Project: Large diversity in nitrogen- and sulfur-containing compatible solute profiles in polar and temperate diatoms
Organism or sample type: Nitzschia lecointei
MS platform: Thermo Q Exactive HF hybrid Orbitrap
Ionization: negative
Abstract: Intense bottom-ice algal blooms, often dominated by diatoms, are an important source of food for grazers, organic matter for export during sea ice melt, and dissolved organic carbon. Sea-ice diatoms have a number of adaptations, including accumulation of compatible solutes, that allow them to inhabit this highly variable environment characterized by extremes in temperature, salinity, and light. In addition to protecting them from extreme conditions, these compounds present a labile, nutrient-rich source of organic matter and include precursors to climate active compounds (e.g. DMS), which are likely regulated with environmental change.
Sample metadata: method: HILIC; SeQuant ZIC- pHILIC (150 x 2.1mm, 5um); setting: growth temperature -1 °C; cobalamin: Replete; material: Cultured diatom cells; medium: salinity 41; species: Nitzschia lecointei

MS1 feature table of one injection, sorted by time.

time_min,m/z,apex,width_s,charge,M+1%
0.17,138.066,4.4e5,7,-,-
0.17,116.933,3.5e5,31,-,-
0.17,61.004,2.2e5,22,-,-
0.17,164.035,1.4e5,11,-,-
0.19,146.024,1.8e5,33,-,-
0.19,61.011,1.6e5,7,-,-
0.22,227.529,2.5e5,8,-,-
0.22,101.060,1.9e5,59,-,-
0.25,128.034,2.7e5,28,-,-
0.25,91.021,2.6e5,14,-,-
0.25,138.910,1.8e5,50,-,-
0.27,60.869,6.6e5,14,-,-
0.27,61.115,6.4e5,21,-,-
0.27,115.075,2.0e5,49,-,-
0.27,89.023,1.5e5,19,-,-
0.27,227.202,1.3e5,24,-,-
0.28,214.080,3.2e5,20,-,-
0.30,61.027,3.0e5,14,-,-
0.30,195.905,1.7e5,26,-,-
0.31,60.957,2.5e5,7,-,-
0.31,87.019,1.5e5,8,-,-
0.33,186.078,3.5e5,6,-,-
0.33,227.522,2.6e5,15,-,-
0.33,175.062,2.2e5,6,-,-
0.33,239.140,1.1e5,13,-,-
0.35,171.067,3.4e5,4,-,-
0.36,120.056,7.1e5,5,-,-
0.36,130.040,6.9e5,4,-,-
0.36,121.051,6.4e5,5,-,-
0.36,105.045,6.2e5,5,-,-
0.36,145.051,5.6e5,5,-,-
0.36,148.051,4.9e5,5,-,-
0.36,133.051,4.7e5,5,-,-
0.36,118.040,4.5e5,5,-,-
0.36,136.051,4.2e5,8,-,-
0.36,147.067,3.8e5,10,-,-
0.36,131.035,3.7e5,5,-,-
0.36,157.051,3.1e5,8,-,-
0.36,107.024,2.8e5,4,-,-
0.36,108.056,2.1e5,10,-,-
0.36,97.040,1.8e5,5,-,-
0.38,60.947,4.0e5,45,-,-
0.39,112.998,3.4e5,50,-,-
0.41,60.977,1.8e5,10,-,-
0.41,206.163,1.6e5,13,-,-
0.44,194.905,6.9e5,63,-,-
0.44,111.019,1.4e5,10,-,-
0.46,60.979,2.9e5,43,-,-
0.46,61.007,2.7e5,24,-,-
0.47,96.976,1.6e5,27,-,-
0.49,227.517,2.4e5,11,-,-
0.52,61.027,2.7e5,26,-,-
0.54,100.985,1.9e5,96,-,-
0.55,74.993,1.9e5,21,-,-
0.58,145.051,5.9e5,4,-,-
0.58,92.024,5.6e5,7,-,-
0.58,120.056,4.7e5,7,-,-
0.58,61.003,4.3e5,25,-,-
0.58,65.997,3.0e5,8,-,-
0.58,61.036,3.0e5,53,-,-
0.58,131.035,2.2e5,4,-,-
0.58,227.513,2.2e5,8,-,-
0.58,108.056,1.1e5,13,-,-
0.58,162.066,1.1e5,9,-,-
0.58,239.140,9.4e4,5,-,-
0.60,164.035,1.3e5,24,-,-
0.65,61.017,5.7e5,7,-,-
0.65,61.986,1.7e5,27,-,-
0.65,89.023,1.4e5,19,-,-
0.65,167.057,1.2e5,19,-,-
0.66,60.967,6.3e5,8,-,-
0.66,60.870,5.5e5,6,-,-
0.68,60.974,1.4e5,8,-,-
0.68,101.023,1.3e5,26,-,-
0.68,178.903,1.1e5,10,-,-
0.69,61.005,2.9e5,8,-,-
0.71,227.506,2.5e5,22,-,-
0.73,206.163,1.2e5,30,-,-
0.74,60.869,5.6e5,5,-,-
0.74,146.965,4.3e5,77,-,-
0.77,283.637,9.4e4,9,-,-
0.79,61.006,1.6e5,6,-,-
0.81,102.055,2.0e5,34,-,-
0.81,297.153,1.2e5,7,-,-
0.84,61.115,6.7e5,8,-,-
0.84,147.067,2.2e5,5,-,-
0.85,195.905,1.3e5,28,-,-
0.88,61.027,3.0e5,14,-,-
0.91,61.003,3.8e5,16,-,-
0.93,121.051,6.9e5,5,-,-
0.93,82.029,6.7e5,5,-,-
0.93,123.055,6.6e5,4,-,-
0.93,105.045,6.5e5,6,-,-
0.93,133.051,6.4e5,7,-,-
0.93,68.013,6.4e5,9,-,-
0.93,163.062,6.2e5,5,-,-
0.93,111.055,6.1e5,6,-,-
0.93,148.051,5.9e5,7,-,-
0.93,136.051,5.7e5,7,-,-
0.93,110.035,5.6e5,6,-,-
